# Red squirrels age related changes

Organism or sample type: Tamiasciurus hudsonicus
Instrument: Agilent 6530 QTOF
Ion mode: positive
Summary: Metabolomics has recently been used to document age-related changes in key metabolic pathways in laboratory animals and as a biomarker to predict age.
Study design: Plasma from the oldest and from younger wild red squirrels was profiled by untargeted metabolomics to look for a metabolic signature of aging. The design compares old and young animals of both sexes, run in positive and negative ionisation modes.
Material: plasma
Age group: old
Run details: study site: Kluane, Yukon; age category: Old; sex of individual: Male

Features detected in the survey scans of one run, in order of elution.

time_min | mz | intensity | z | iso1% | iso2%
24.14 | 785.532 | 2.8e3 | - | - | -
24.14 | 877.726 | 1.9e4 | 1 | 56 | -
24.14 | 848.575 | 1.2e4 | 1 | 52 | -
24.14 | 671.573 | 5.1e3 | 1 | 48 | -
24.14 | 403.754 | 5.0e3 | - | - | -
24.14 | 182.971 | 5.0e3 | - | - | -
24.14 | 777.556 | 3.5e3 | - | - | -
24.14 | 899.712 | 3.4e3 | 1 | 71 | -
24.14 | 569.384 | 2.9e3 | - | - | -
24.15 | 774.040 | 4.2e3 | 2 | 98 | -
24.15 | 553.390 | 3.8e3 | - | - | -
24.15 | 896.538 | 3.3e3 | - | - | -
24.15 | 896.765 | 3.2e3 | 1 | 80 | 52
24.15 | 984.761 | 3.0e3 | 1 | 64 | 37
24.16 | 706.545 | 1.5e4 | 1 | 44 | -
24.16 | 908.501 | 3.0e3 | 1 | 69 | 66
24.17 | 423.262 | 1.4e4 | 2 | 36 | -
24.17 | 361.168 | 4.2e3 | - | - | -
24.17 | 431.752 | 4.2e3 | 2 | 54 | -
24.17 | 826.041 | 4.1e3 | 1 | 43 | -
24.17 | 804.034 | 3.5e3 | - | - | -
24.18 | 391.754 | 1.1e4 | 2 | 52 | -
24.18 | 817.046 | 4.6e3 | - | - | -
24.18 | 794.538 | 4.0e3 | - | - | -
24.18 | 464.315 | 3.6e3 | 1 | 26 | -
24.18 | 800.554 | 3.5e3 | - | - | -
24.18 | 764.526 | 3.4e3 | 1 | 65 | -
24.18 | 798.037 | 3.2e3 | - | - | -
24.19 | 813.544 | 7.0e3 | 1 | 58 | -
24.19 | 823.032 | 3.8e3 | 1 | 65 | 42
24.20 | 792.037 | 5.5e3 | - | - | -
24.21 | 502.330 | 1.5e4 | 1 | 33 | -
24.21 | 803.042 | 4.4e3 | - | - | -
24.21 | 797.526 | 4.2e3 | 2 | 104 | -
24.22 | 801.542 | 1.9e4 | 2 | 101 | -
24.22 | 810.533 | 1.0e4 | 2 | 79 | -
24.22 | 337.167 | 9.2e3 | 1 | 22 | 43
24.22 | 788.539 | 9.0e3 | 2 | 92 | -
24.22 | 420.749 | 5.5e3 | 2 | 53 | -
24.22 | 809.553 | 3.4e3 | - | - | -
24.23 | 740.527 | 7.0e3 | 1 | 43 | 15
24.23 | 285.133 | 5.8e3 | 2 | 42 | -
24.23 | 418.749 | 4.5e3 | 2 | 74 | -
24.23 | 406.741 | 4.0e3 | - | - | -
24.23 | 810.032 | 3.0e3 | - | - | -
24.23 | 781.542 | 2.8e3 | - | - | -
24.24 | 419.750 | 1.0e4 | 2 | 52 | -
24.24 | 775.058 | 3.7e3 | - | - | -
24.24 | 866.524 | 4.2e3 | 1 | 58 | -
24.24 | 884.504 | 4.2e3 | 1 | 57 | -
24.24 | 775.050 | 3.9e3 | 2 | 130 | -
24.24 | 762.527 | 3.0e3 | - | - | -
24.24 | 923.498 | 2.9e3 | 1 | 79 | 44
24.24 | 393.262 | 2.9e3 | - | - | -
24.25 | 751.573 | 1.9e4 | 1 | 50 | 15
24.25 | 615.263 | 9.6e3 | 1 | 41 | 19
24.25 | 384.273 | 6.4e3 | 2 | 50 | -
24.25 | 678.543 | 4.4e3 | 1 | 50 | -
24.26 | 367.337 | 9.3e3 | 1 | 38 | -
24.26 | 872.541 | 4.8e3 | - | - | -
24.27 | 862.517 | 4.8e3 | 1 | 48 | -
24.27 | 824.563 | 4.5e3 | - | - | -
24.27 | 864.526 | 2.8e3 | - | - | -
24.28 | 816.553 | 9.8e3 | 1 | 57 | -
24.28 | 671.575 | 6.3e3 | 1 | 50 | 17
24.28 | 174.958 | 5.6e3 | - | - | -
24.28 | 776.545 | 3.7e3 | - | - | -
24.28 | 872.768 | 3.3e3 | 1 | 62 | -
24.28 | 176.953 | 3.2e3 | - | - | -
24.28 | 855.737 | 2.9e3 | - | - | -
24.28 | 716.558 | 2.9e3 | - | - | -
24.28 | 896.765 | 2.8e3 | 1 | 64 | 50
24.29 | 794.566 | 1.5e4 | 1 | 57 | 28
24.29 | 899.712 | 6.9e3 | 1 | 63 | -
24.29 | 780.041 | 4.7e3 | - | - | -
24.29 | 185.988 | 3.2e3 | - | - | -
24.29 | 777.034 | 3.1e3 | - | - | -
24.29 | 385.755 | 1.8e4 | 2 | 45 | -
24.29 | 182.969 | 6.3e3 | - | - | -
24.30 | 822.539 | 4.7e3 | - | - | -
24.30 | 113.976 | 3.0e3 | - | - | -
24.32 | 372.273 | 1.1e4 | 2 | 39 | -
24.32 | 404.763 | 6.8e3 | 2 | 57 | -
24.32 | 798.550 | 3.2e3 | 2 | 69 | -
24.32 | 381.259 | 2.8e3 | - | - | -
24.34 | 772.576 | 9.5e3 | - | - | -
24.34 | 825.545 | 4.6e3 | 2 | 102 | -
24.34 | 896.537 | 3.3e3 | 1 | 58 | -
24.34 | 890.520 | 3.0e3 | 1 | 67 | -
24.34 | 385.169 | 3.0e3 | - | - | -
24.35 | 886.507 | 4.2e3 | 1 | 62 | -
24.35 | 431.750 | 3.9e3 | - | - | -
24.36 | 854.566 | 6.9e3 | 1 | 63 | 60
24.36 | 378.273 | 6.9e3 | 2 | 54 | -
24.36 | 764.531 | 4.2e3 | 1 | 60 | -
24.36 | 726.546 | 4.0e3 | - | - | -
24.36 | 835.542 | 3.1e3 | 2 | 77 | -
24.37 | 832.583 | 1.5e4 | 1 | 52 | -
24.37 | 704.564 | 1.0e4 | - | - | -
24.37 | 813.541 | 6.2e3 | 2 | 82 | -
24.37 | 817.047 | 4.8e3 | 1 | 47 | -
24.38 | 591.264 | 8.7e3 | 1 | 45 | 14
24.38 | 823.540 | 4.2e3 | 2 | 71 | -
24.38 | 432.759 | 4.0e3 | 2 | 46 | -
24.39 | 478.330 | 1.7e4 | 1 | 26 | 6
24.39 | 810.552 | 1.1e4 | - | - | -
24.39 | 361.168 | 8.9e3 | 1 | 20 | -
24.39 | 418.749 | 5.2e3 | 2 | 60 | -
24.39 | 432.257 | 4.1e3 | 1 | 44 | -
24.39 | 811.029 | 1.2e4 | 2 | 76 | -
24.39 | 810.028 | 3.0e3 | - | - | -
24.42 | 789.541 | 6.7e3 | 2 | 104 | -
24.42 | 720.555 | 6.1e3 | 1 | 42 | 17
24.42 | 798.529 | 4.3e3 | 2 | 95 | -
24.50 | 786.529 | 1.1e4 | 2 | 73 | -
24.50 | 716.523 | 4.1e3 | - | - | -
24.51 | 770.568 | 8.1e3 | 1 | 52 | -
24.51 | 407.749 | 7.4e3 | 2 | 47 | -
24.51 | 591.262 | 6.9e3 | 1 | 42 | 13
24.51 | 789.542 | 4.2e3 | 2 | 77 | -
24.51 | 408.749 | 3.6e3 | - | - | -
24.51 | 381.351 | 3.3e3 | 1 | 34 | -
24.51 | 842.529 | 3.2e3 | 1 | 53 | -
24.51 | 799.037 | 3.1e3 | 2 | 107 | -
24.51 | 860.496 | 3.0e3 | - | - | -
24.52 | 804.556 | 1.7e4 | 1 | 71 | -
24.52 | 478.330 | 1.6e4 | 1 | 29 | -
24.52 | 792.581 | 7.8e3 | 1 | 52 | -
24.52 | 406.748 | 4.0e3 | 2 | 53 | -
24.52 | 339.165 | 3.8e3 | 1 | 26 | -
24.52 | 420.259 | 3.8e3 | - | - | -
24.53 | 184.986 | 1.4e4 | 1 | 11 | -
24.53 | 168.982 | 1.2e4 | - | - | -
24.53 | 806.058 | 6.7e3 | - | - | -
24.53 | 99.969 | 5.9e3 | - | - | -
24.53 | 797.578 | 3.1e3 | - | - | -
24.53 | 173.961 | 2.9e3 | - | - | -
24.53 | 410.762 | 2.9e3 | - | - | -
24.54 | 802.551 | 1.3e4 | 2 | 96 | -
24.54 | 84.960 | 9.9e3 | - | - | -
24.54 | 145.955 | 7.2e3 | 1 | 10 | -
24.54 | 812.037 | 5.7e3 | 1 | 64 | -
24.54 | 827.560 | 6.3e3 | 2 | 114 | -
24.54 | 361.168 | 4.3e3 | 1 | 26 | 45
24.54 | 836.544 | 4.0e3 | 2 | 86 | -
24.54 | 432.758 | 3.6e3 | 2 | 72 | -
24.55 | 768.565 | 1.5e4 | 1 | 47 | -
24.55 | 772.584 | 7.3e3 | 1 | 46 | -
24.55 | 824.544 | 5.0e3 | 2 | 89 | -
24.55 | 730.575 | 4.9e3 | - | - | -
24.55 | 794.571 | 3.6e3 | - | - | -
24.56 | 766.540 | 9.1e3 | 1 | 46 | -
24.56 | 815.556 | 8.4e3 | 2 | 98 | -
24.56 | 790.551 | 6.4e3 | 2 | 76 | -
24.56 | 818.565 | 3.8e3 | 2 | 86 | -
24.63 | 742.543 | 1.5e4 | 1 | 45 | 15
24.63 | 812.547 | 1.1e4 | 2 | 74 | -
24.63 | 805.059 | 5.2e3 | - | - | -
24.63 | 419.758 | 4.2e3 | - | - | -
24.64 | 504.346 | 1.4e4 | 1 | 30 | 6
24.64 | 337.168 | 8.2e3 | - | - | -
24.64 | 420.757 | 6.5e3 | 2 | 50 | -
24.64 | 339.169 | 4.0e3 | - | - | -
24.64 | 764.527 | 3.3e3 | - | - | -
24.64 | 168.983 | 1.4e4 | 1 | 20 | -
24.64 | 84.960 | 1.4e4 | - | - | -
24.64 | 145.954 | 8.0e3 | - | - | -
24.64 | 186.981 | 6.9e3 | 1 | 10 | 17
24.64 | 777.068 | 6.6e3 | 2 | 108 | -
24.64 | 385.281 | 6.6e3 | - | - | -
24.64 | 140.995 | 6.0e3 | - | - | -
24.64 | 141.960 | 5.9e3 | - | - | -
24.64 | 398.762 | 3.5e3 | - | - | -
24.64 | 433.267 | 3.4e3 | 2 | 72 | -
24.64 | 868.540 | 3.3e3 | 1 | 52 | -
24.64 | 886.513 | 3.1e3 | 1 | 52 | 63
24.64 | 421.756 | 3.1e3 | 2 | 50 | -
24.64 | 159.982 | 2.9e3 | - | - | -
24.64 | 394.265 | 2.8e3 | 2 | 26 | -
24.65 | 184.986 | 1.8e4 | - | - | -
24.65 | 99.970 | 6.5e3 | - | - | -
24.65 | 381.351 | 4.2e3 | 1 | 31 | -
24.65 | 127.957 | 4.0e3 | - | - | -
24.65 | 778.065 | 3.7e3 | - | - | -
24.65 | 173.961 | 3.6e3 | - | - | -
24.66 | 423.770 | 6.7e3 | 2 | 49 | -
24.66 | 617.279 | 6.5e3 | 1 | 41 | -
24.67 | 826.551 | 3.0e3 | - | - | -
24.68 | 821.580 | 6.0e3 | - | - | -
24.68 | 925.515 | 4.0e3 | 1 | 78 | 32
24.69 | 780.073 | 3.5e3 | - | - | -
24.69 | 385.780 | 3.0e3 | - | - | -
24.69 | 718.575 | 8.7e3 | 1 | 50 | 16
24.69 | 591.263 | 8.6e3 | 1 | 44 | -
24.69 | 819.062 | 6.6e3 | - | - | -
24.69 | 822.570 | 4.8e3 | 1 | 64 | -
24.70 | 789.563 | 1.0e4 | 1 | 76 | -
24.70 | 899.709 | 9.3e3 | 1 | 63 | -
24.70 | 671.574 | 8.9e3 | 1 | 55 | 15
24.70 | 901.723 | 7.8e3 | 1 | 51 | -
24.70 | 903.736 | 3.8e3 | 1 | 51 | -
24.70 | 827.551 | 3.4e3 | 2 | 66 | -
24.70 | 905.753 | 3.3e3 | 1 | 68 | -
24.71 | 877.723 | 1.0e4 | 1 | 67 | -
24.71 | 740.556 | 2.9e3 | 1 | 50 | -
24.72 | 858.585 | 3.9e3 | 1 | 51 | -
24.72 | 770.584 | 3.9e3 | - | - | -
24.72 | 813.052 | 3.6e3 | - | - | -
24.72 | 825.558 | 3.5e3 | - | - | -
24.72 | 794.048 | 3.1e3 | - | - | -
24.72 | 837.595 | 2.8e3 | - | - | -
24.73 | 724.529 | 4.2e3 | 1 | 59 | 38
24.73 | 782.055 | 3.2e3 | - | - | -
24.74 | 778.549 | 3.4e3 | 1 | 73 | -
24.74 | 800.583 | 3.4e3 | - | - | -
24.74 | 417.770 | 6.2e3 | 2 | 58 | -
24.75 | 742.574 | 1.8e4 | 1 | 42 | -
24.75 | 822.577 | 3.7e3 | - | - | -
24.76 | 386.762 | 8.0e3 | 2 | 48 | -
24.77 | 813.594 | 6.5e3 | - | - | -
24.77 | 764.557 | 4.2e3 | 1 | 61 | -
24.77 | 776.580 | 3.5e3 | - | - | -
24.77 | 387.261 | 3.2e3 | 2 | 37 | -
24.77 | 167.010 | 3.1e3 | - | - | -
24.78 | 142.990 | 3.5e3 | - | - | -
24.79 | 492.346 | 9.4e3 | 1 | 26 | -
24.79 | 792.058 | 8.6e3 | 1 | 30 | -
24.79 | 605.280 | 6.4e3 | 1 | 45 | -
24.79 | 414.757 | 4.6e3 | 2 | 58 | -
24.79 | 427.268 | 3.3e3 | 2 | 64 | -
24.79 | 337.167 | 6.5e3 | 1 | 25 | 41
24.79 | 425.278 | 5.1e3 | 2 | 37 | -
24.79 | 874.526 | 3.1e3 | 1 | 66 | -
24.80 | 800.560 | 7.7e3 | 2 | 82 | -
24.80 | 814.066 | 3.1e3 | - | - | -
24.80 | 463.378 | 2.8e3 | 1 | 38 | -
24.81 | 798.055 | 7.0e3 | - | - | -
24.81 | 173.961 | 4.5e3 | - | - | -
24.81 | 116.986 | 4.0e3 | - | - | -
24.81 | 506.360 | 3.1e3 | - | - | -
24.82 | 99.969 | 9.9e3 | - | - | -
24.82 | 424.777 | 9.7e3 | 1 | 19 | 7
24.82 | 420.757 | 5.9e3 | - | - | -
24.82 | 127.958 | 5.8e3 | - | - | -
24.82 | 182.969 | 4.4e3 | - | - | -
24.82 | 101.965 | 3.9e3 | - | - | -
24.82 | 817.063 | 3.9e3 | 2 | 81 | -
24.82 | 159.982 | 3.6e3 | - | - | -
24.82 | 619.293 | 3.5e3 | 1 | 42 | -
24.82 | 413.760 | 3.0e3 | - | - | -
24.82 | 433.767 | 2.8e3 | - | - | -
24.83 | 84.960 | 1.9e4 | - | - | -
24.83 | 856.581 | 1.7e4 | 1 | 52 | 20
24.83 | 145.954 | 1.2e4 | 1 | 10 | 16
24.83 | 141.959 | 8.8e3 | - | - | -
24.83 | 140.995 | 8.1e3 | - | - | -
24.83 | 504.345 | 4.0e3 | 1 | 34 | -
24.83 | 436.777 | 3.5e3 | 2 | 50 | -
24.83 | 826.052 | 2.8e3 | 1 | 54 | -
24.84 | 822.593 | 4.9e3 | - | - | -
24.84 | 814.569 | 4.2e3 | 1 | 46 | -
24.84 | 403.772 | 4.0e3 | 1 | 25 | -
24.84 | 796.052 | 3.5e3 | 1 | 50 | -
24.84 | 795.059 | 4.6e3 | - | - | -
24.85 | 766.575 | 7.5e3 | - | - | -
24.85 | 805.068 | 3.4e3 | - | - | -
24.94 | 771.572 | 5.7e3 | 2 | 91 | -
24.94 | 788.545 | 1.2e4 | 2 | 89 | -
24.94 | 339.183 | 1.1e4 | 1 | 22 | 49
24.94 | 788.042 | 2.9e3 | - | - | -
24.95 | 421.268 | 6.5e3 | 2 | 56 | -
24.95 | 407.756 | 5.5e3 | 2 | 49 | -
24.95 | 391.778 | 2.8e3 | - | - | -
24.96 | 591.263 | 7.5e3 | 1 | 42 | 14
24.96 | 734.609 | 4.4e3 | - | - | -
24.96 | 862.515 | 3.8e3 | - | - | -
24.96 | 813.567 | 3.6e3 | - | - | -
24.96 | 814.053 | 2.9e3 | 1 | 41 | -
24.97 | 758.574 | 1.0e4 | 1 | 49 | -
24.97 | 733.621 | 7.4e3 | - | - | -
24.97 | 804.562 | 3.6e3 | 2 | 74 | -
24.97 | 825.561 | 3.1e3 | 2 | 94 | -
24.97 | 901.516 | 3.0e3 | 1 | 60 | 33
24.98 | 817.064 | 6.9e3 | - | - | -
24.98 | 806.573 | 6.8e3 | 1 | 71 | -
24.98 | 819.576 | 6.8e3 | - | - | -
24.98 | 844.550 | 4.5e3 | - | - | -
24.98 | 820.067 | 4.4e3 | - | - | -
24.98 | 425.769 | 4.3e3 | 2 | 47 | -
24.98 | 850.555 | 3.8e3 | 1 | 57 | -
24.99 | 140.995 | 8.5e3 | - | - | -
24.99 | 416.779 | 7.9e3 | 2 | 49 | -
24.99 | 797.067 | 3.6e3 | - | - | -
24.99 | 748.586 | 3.0e3 | 1 | 60 | -
24.99 | 436.777 | 1.2e4 | 2 | 55 | -
24.99 | 99.969 | 1.1e4 | - | - | -
24.99 | 141.959 | 8.7e3 | - | - | -
24.99 | 127.957 | 5.7e3 | - | - | -
24.99 | 174.958 | 3.3e3 | - | - | -
24.99 | 113.977 | 3.2e3 | - | - | -
25.00 | 145.954 | 1.3e4 | 1 | 11 | 17
25.00 | 186.981 | 1.1e4 | 1 | 14 | 16
25.00 | 173.961 | 4.9e3 | - | - | -
25.00 | 445.368 | 4.3e3 | 1 | 35 | -
25.00 | 116.986 | 4.2e3 | - | - | -
25.00 | 159.982 | 4.2e3 | - | - | -
25.00 | 101.965 | 3.9e3 | - | - | -
25.00 | 167.010 | 3.4e3 | - | - | -
25.00 | 142.990 | 3.4e3 | - | - | -
25.01 | 820.580 | 1.1e4 | 1 | 56 | -
25.01 | 767.597 | 6.1e3 | - | - | -
25.01 | 774.597 | 5.4e3 | 1 | 50 | 28
25.01 | 732.588 | 4.1e3 | - | - | -
25.01 | 182.970 | 4.0e3 | - | - | -
25.01 | 801.582 | 4.0e3 | - | - | -
25.01 | 796.068 | 3.7e3 | - | - | -
25.01 | 802.573 | 2.9e3 | - | - | -
25.01 | 845.567 | 2.8e3 | - | - | -
25.02 | 793.061 | 5.4e3 | 1 | 34 | -
25.02 | 404.782 | 5.3e3 | - | - | -
25.02 | 797.591 | 5.2e3 | - | - | -
25.02 | 802.055 | 3.2e3 | 1 | 62 | 32
25.03 | 504.344 | 1.2e4 | 1 | 29 | -
25.03 | 805.571 | 9.1e3 | 2 | 94 | -
25.03 | 822.596 | 7.7e3 | 1 | 56 | 34
25.03 | 617.278 | 4.3e3 | 1 | 48 | -
25.03 | 810.068 | 3.1e3 | - | - | -
25.03 | 420.765 | 2.8e3 | - | - | -
25.04 | 821.075 | 3.9e3 | 2 | 151 | -
25.04 | 434.270 | 3.3e3 | 2 | 66 | -
25.04 | 815.061 | 3.3e3 | 1 | 59 | -
25.04 | 424.777 | 1.6e4 | 2 | 53 | -
25.04 | 818.072 | 9.2e3 | 1 | 33 | -
25.04 | 506.361 | 5.5e3 | 1 | 38 | -
25.04 | 826.558 | 5.1e3 | 2 | 99 | -
25.05 | 433.765 | 3.1e3 | - | - | -
25.06 | 829.572 | 6.2e3 | 2 | 103 | -
25.08 | 839.060 | 3.2e3 | 2 | 117 | -
25.10 | 768.555 | 5.8e3 | 1 | 53 | -
25.19 | 744.557 | 1.7e4 | 1 | 47 | 16
25.21 | 815.060 | 8.0e3 | 2 | 93 | -
25.21 | 507.363 | 4.2e3 | - | - | -
25.21 | 766.538 | 3.3e3 | 1 | 57 | -
25.22 | 817.575 | 5.0e3 | 2 | 95 | -
25.22 | 434.275 | 4.8e3 | - | - | -
25.22 | 422.764 | 3.6e3 | 2 | 44 | -
25.22 | 888.534 | 3.6e3 | 1 | 52 | 53
25.23 | 337.168 | 7.7e3 | 1 | 25 | -
25.23 | 421.764 | 7.0e3 | 2 | 52 | -
25.23 | 424.777 | 6.1e3 | 2 | 51 | -
25.23 | 420.766 | 4.0e3 | 2 | 61 | -
25.23 | 783.590 | 3.8e3 | - | - | -
25.23 | 839.591 | 3.4e3 | - | - | -
25.24 | 809.075 | 1.6e4 | - | - | -
25.24 | 506.361 | 1.4e4 | - | - | -
25.24 | 420.762 | 3.9e3 | 2 | 63 | -
25.24 | 870.556 | 3.9e3 | 1 | 50 | -
25.24 | 820.587 | 3.8e3 | - | - | -
25.24 | 826.569 | 3.0e3 | 2 | 116 | -
25.24 | 720.591 | 1.9e4 | 1 | 43 | 15
25.24 | 858.598 | 1.4e4 | 1 | 56 | 23
25.24 | 742.572 | 6.4e3 | 1 | 38 | -
25.24 | 437.785 | 3.1e3 | 2 | 53 | -
25.24 | 830.579 | 3.1e3 | 2 | 86 | -
25.25 | 745.587 | 5.5e3 | - | - | -
25.25 | 821.077 | 3.2e3 | - | - | -
25.28 | 799.579 | 8.6e3 | 2 | 67 | -
25.28 | 819.077 | 5.3e3 | 1 | 34 | -
25.28 | 766.561 | 4.0e3 | 1 | 56 | -
25.29 | 758.597 | 1.4e4 | 1 | 54 | -
25.29 | 800.601 | 8.0e3 | - | - | -
25.29 | 802.582 | 6.3e3 | 2 | 88 | -
25.29 | 803.578 | 3.4e3 | 2 | 56 | -
25.29 | 828.068 | 3.3e3 | 2 | 91 | -
25.29 | 406.778 | 1.7e4 | 2 | 46 | -
25.29 | 821.588 | 7.0e3 | 2 | 78 | -
25.29 | 492.345 | 5.3e3 | 1 | 35 | -
25.30 | 818.585 | 7.9e3 | - | - | -
25.30 | 815.608 | 7.5e3 | - | - | -
25.30 | 339.176 | 5.8e3 | 1 | 19 | 32
25.30 | 794.586 | 4.0e3 | - | - | -
25.30 | 835.082 | 3.8e3 | - | - | -
25.31 | 780.581 | 6.6e3 | 1 | 50 | -
25.31 | 532.378 | 3.5e3 | 1 | 35 | -
25.31 | 816.082 | 3.3e3 | 1 | 36 | -
25.32 | 429.371 | 4.0e3 | 1 | 37 | -
25.33 | 605.288 | 3.6e3 | 1 | 45 | -
25.34 | 820.614 | 6.8e3 | - | - | -
25.34 | 126.986 | 4.2e3 | - | - | -
25.34 | 876.558 | 3.3e3 | 1 | 70 | -
25.34 | 645.309 | 3.1e3 | 1 | 57 | -
25.34 | 792.587 | 6.1e3 | 1 | 56 | -
25.34 | 761.590 | 5.6e3 | - | - | -
25.34 | 866.542 | 4.4e3 | 1 | 61 | 65
25.34 | 842.592 | 4.1e3 | - | - | -
25.34 | 825.604 | 3.4e3 | - | - | -
25.34 | 143.031 | 3.1e3 | - | - | -
25.35 | 186.981 | 1.5e4 | 1 | 11 | 18
25.35 | 877.724 | 4.7e3 | 1 | 66 | 36
25.35 | 113.976 | 3.5e3 | - | - | -
